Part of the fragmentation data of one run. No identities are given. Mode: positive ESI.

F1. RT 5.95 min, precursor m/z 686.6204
Mz 155.083 Int 69; Mz 183.150 Int 69; Mz 211.144 Int 305
Mz 231.171 Int 200; Mz 240.170 Int 204; Mz 241.173 Int 89
Mz 256.109 Int 231; Mz 261.157 Int 64; Mz 268.165 Int 593
Mz 269.169 Int 65; Mz 274.119 Int 250; Mz 286.177 Int 72
Mz 302.115 Int 153; Mz 328.222 Int 999; Mz 329.227 Int 164
Mz 339.239 Int 76; Mz 342.181 Int 65; Mz 359.134 Int 230
Mz 360.141 Int 67; Mz 367.234 Int 108; Mz 383.169 Int 142
Mz 385.244 Int 778; Mz 386.246 Int 144; Mz 426.239 Int 78
Mz 427.198 Int 84; Mz 454.242 Int 86; Mz 457.190 Int 79
Mz 541.276 Int 134; Mz 551.263 Int 72; Mz 569.268 Int 284
Mz 570.275 Int 104; Mz 571.324 Int 101; Mz 595.320 Int 88
Mz 640.345 Int 105; Mz 668.337 Int 91; Mz 669.342 Int 120

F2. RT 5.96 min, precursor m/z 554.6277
Mz 183.150 Int 408; Mz 184.154 Int 40; Mz 185.165 Int 98
Mz 195.150 Int 20; Mz 197.130 Int 33; Mz 199.181 Int 34
Mz 211.144 Int 624; Mz 212.147 Int 85; Mz 213.160 Int 63
Mz 227.175 Int 28; Mz 229.155 Int 147; Mz 230.157 Int 27
Mz 243.131 Int 32; Mz 245.186 Int 199; Mz 246.118 Int 29
Mz 281.104 Int 38; Mz 295.166 Int 30; Mz 310.213 Int 55
Mz 324.228 Int 90; Mz 325.229 Int 37; Mz 328.224 Int 48
Mz 342.239 Int 999; Mz 343.242 Int 235; Mz 344.246 Int 32
Mz 423.289 Int 30; Mz 440.296 Int 22; Mz 441.303 Int 42
Mz 442.307 Int 24; Mz 552.293 Int 20

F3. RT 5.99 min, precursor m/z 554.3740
Mz 169.131 Int 58; Mz 183.150 Int 493; Mz 184.152 Int 45
Mz 185.167 Int 89; Mz 188.070 Int 44; Mz 197.129 Int 70
Mz 211.144 Int 823; Mz 212.148 Int 74; Mz 213.160 Int 177
Mz 214.165 Int 45; Mz 227.178 Int 84; Mz 229.155 Int 389
Mz 230.157 Int 64; Mz 244.129 Int 49; Mz 245.186 Int 337
Mz 246.189 Int 51; Mz 276.173 Int 93; Mz 277.118 Int 63
Mz 295.164 Int 69; Mz 300.192 Int 52; Mz 309.099 Int 52
Mz 310.215 Int 96; Mz 311.212 Int 53; Mz 324.228 Int 195
Mz 328.224 Int 61; Mz 342.239 Int 999; Mz 343.240 Int 169
Mz 344.241 Int 56; Mz 423.297 Int 50; Mz 478.170 Int 46
Mz 488.754 Int 48; Mz 507.286 Int 67; Mz 552.374 Int 89

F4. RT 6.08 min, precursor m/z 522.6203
Mz 211.142 Int 32; Mz 233.164 Int 179; Mz 234.170 Int 38
Mz 244.131 Int 29; Mz 263.139 Int 999; Mz 264.142 Int 168
Mz 289.155 Int 31; Mz 312.156 Int 57; Mz 326.180 Int 119
Mz 340.148 Int 63; Mz 343.208 Int 259; Mz 344.208 Int 42
Mz 381.218 Int 32; Mz 416.235 Int 46; Mz 431.262 Int 45
Mz 456.291 Int 167; Mz 457.293 Int 37; Mz 466.250 Int 42
Mz 487.219 Int 36; Mz 488.220 Int 61

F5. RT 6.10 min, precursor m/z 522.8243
Mz 233.164 Int 170; Mz 234.167 Int 20; Mz 261.159 Int 38
Mz 263.139 Int 999; Mz 264.142 Int 170; Mz 265.145 Int 30
Mz 312.154 Int 20; Mz 326.181 Int 38; Mz 340.150 Int 23
Mz 343.208 Int 109; Mz 376.221 Int 27; Mz 456.293 Int 104

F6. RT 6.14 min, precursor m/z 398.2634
Mz 154.088 Int 104; Mz 159.081 Int 50; Mz 172.096 Int 286
Mz 173.098 Int 47; Mz 186.093 Int 47; Mz 187.109 Int 111
Mz 202.088 Int 44; Mz 204.102 Int 127; Mz 215.107 Int 219
Mz 232.134 Int 78; Mz 233.115 Int 44; Mz 243.100 Int 46
Mz 260.127 Int 90; Mz 261.113 Int 173; Mz 262.117 Int 66
Mz 274.106 Int 67; Mz 276.123 Int 107; Mz 278.139 Int 999
Mz 279.141 Int 221; Mz 292.120 Int 52; Mz 304.102 Int 54

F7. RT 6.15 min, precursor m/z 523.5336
Mz 217.135 Int 26; Mz 218.091 Int 47; Mz 233.165 Int 145
Mz 234.170 Int 73; Mz 245.129 Int 30; Mz 261.159 Int 79
Mz 263.139 Int 999; Mz 264.142 Int 193; Mz 278.138 Int 34
Mz 343.211 Int 39; Mz 376.222 Int 36; Mz 489.295 Int 28

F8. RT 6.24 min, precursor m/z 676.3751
Mz 169.098 Int 70; Mz 203.139 Int 37; Mz 229.118 Int 110
Mz 245.129 Int 43; Mz 300.192 Int 999; Mz 301.194 Int 176
Mz 302.198 Int 28; Mz 316.166 Int 44; Mz 326.169 Int 25
Mz 330.181 Int 25; Mz 358.177 Int 36; Mz 376.187 Int 141
Mz 377.190 Int 29; Mz 388.150 Int 42; Mz 447.260 Int 244
Mz 448.262 Int 47; Mz 473.237 Int 74; Mz 544.274 Int 60
Mz 545.278 Int 24; Mz 657.360 Int 30; Mz 676.371 Int 23

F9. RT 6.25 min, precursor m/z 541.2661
Mz 201.122 Int 73; Mz 217.098 Int 52; Mz 235.108 Int 999
Mz 236.110 Int 108; Mz 255.134 Int 71; Mz 263.103 Int 366
Mz 263.140 Int 79; Mz 279.170 Int 324; Mz 300.192 Int 175
Mz 313.151 Int 79; Mz 376.189 Int 53; Mz 396.195 Int 62
Mz 410.171 Int 63; Mz 447.259 Int 89

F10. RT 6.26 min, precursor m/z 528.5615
Mz 159.092 Int 92; Mz 170.061 Int 193; Mz 183.149 Int 369
Mz 184.153 Int 91; Mz 198.127 Int 90; Mz 211.144 Int 396
Mz 212.148 Int 98; Mz 221.129 Int 80; Mz 229.156 Int 105
Mz 231.112 Int 71; Mz 239.118 Int 147; Mz 245.186 Int 238
Mz 256.145 Int 257; Mz 257.128 Int 134; Mz 257.148 Int 77
Mz 267.113 Int 170; Mz 284.139 Int 384; Mz 285.143 Int 153
Mz 286.152 Int 46; Mz 302.150 Int 96; Mz 306.218 Int 65
Mz 324.226 Int 80; Mz 334.212 Int 108; Mz 338.188 Int 43
Mz 342.239 Int 999; Mz 343.240 Int 164; Mz 352.200 Int 277
Mz 353.205 Int 74; Mz 379.213 Int 46; Mz 380.199 Int 96
Mz 397.222 Int 229; Mz 398.222 Int 110; Mz 399.232 Int 46
Mz 416.239 Int 54; Mz 511.288 Int 210; Mz 512.294 Int 55

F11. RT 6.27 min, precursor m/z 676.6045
Mz 169.098 Int 117; Mz 201.125 Int 53; Mz 203.140 Int 48
Mz 217.133 Int 23; Mz 229.118 Int 162; Mz 230.119 Int 40
Mz 245.131 Int 59; Mz 263.102 Int 24; Mz 282.181 Int 30
Mz 288.134 Int 24; Mz 300.192 Int 999; Mz 301.195 Int 226
Mz 302.199 Int 55; Mz 316.165 Int 61; Mz 325.154 Int 22
Mz 326.168 Int 46; Mz 328.226 Int 21; Mz 330.181 Int 46
Mz 332.125 Int 30; Mz 348.189 Int 30; Mz 360.155 Int 35
Mz 376.187 Int 113; Mz 377.187 Int 44; Mz 387.202 Int 27
Mz 388.151 Int 99; Mz 397.206 Int 31; Mz 445.205 Int 23
Mz 447.258 Int 245; Mz 448.264 Int 89; Mz 473.237 Int 83
Mz 516.279 Int 30; Mz 526.264 Int 22; Mz 544.276 Int 51
Mz 545.279 Int 52; Mz 673.343 Int 29; Mz 674.359 Int 30

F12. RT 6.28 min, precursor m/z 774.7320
Mz 187.108 Int 86; Mz 201.123 Int 47; Mz 219.149 Int 29
Mz 229.119 Int 197; Mz 230.122 Int 30; Mz 247.144 Int 76
Mz 300.191 Int 92; Mz 331.166 Int 54; Mz 342.201 Int 22
Mz 360.228 Int 29; Mz 376.187 Int 999; Mz 377.190 Int 221
Mz 378.193 Int 31; Mz 388.223 Int 27; Mz 447.259 Int 80
Mz 475.255 Int 983; Mz 476.258 Int 241; Mz 477.260 Int 43
Mz 489.270 Int 23; Mz 560.343 Int 48; Mz 588.339 Int 226
Mz 589.341 Int 68

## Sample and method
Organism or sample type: Sorangium cellulosum
Mass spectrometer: maXis 4G
Preparation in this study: Culture extracts (pools of three biological replicates) and medium blank extracts; LC-MS on maXis 4G qTOF, auto-MS2 versus SPL-MS2 acquisition.
Sample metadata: extract: culture extract; strain: So ceGT47; medium: H medium; method: SPL-MS2
Project: Sorangium cellulosum So ce38 and So ceGT47, various media, auto-MS2 and SPL-MS2
Repository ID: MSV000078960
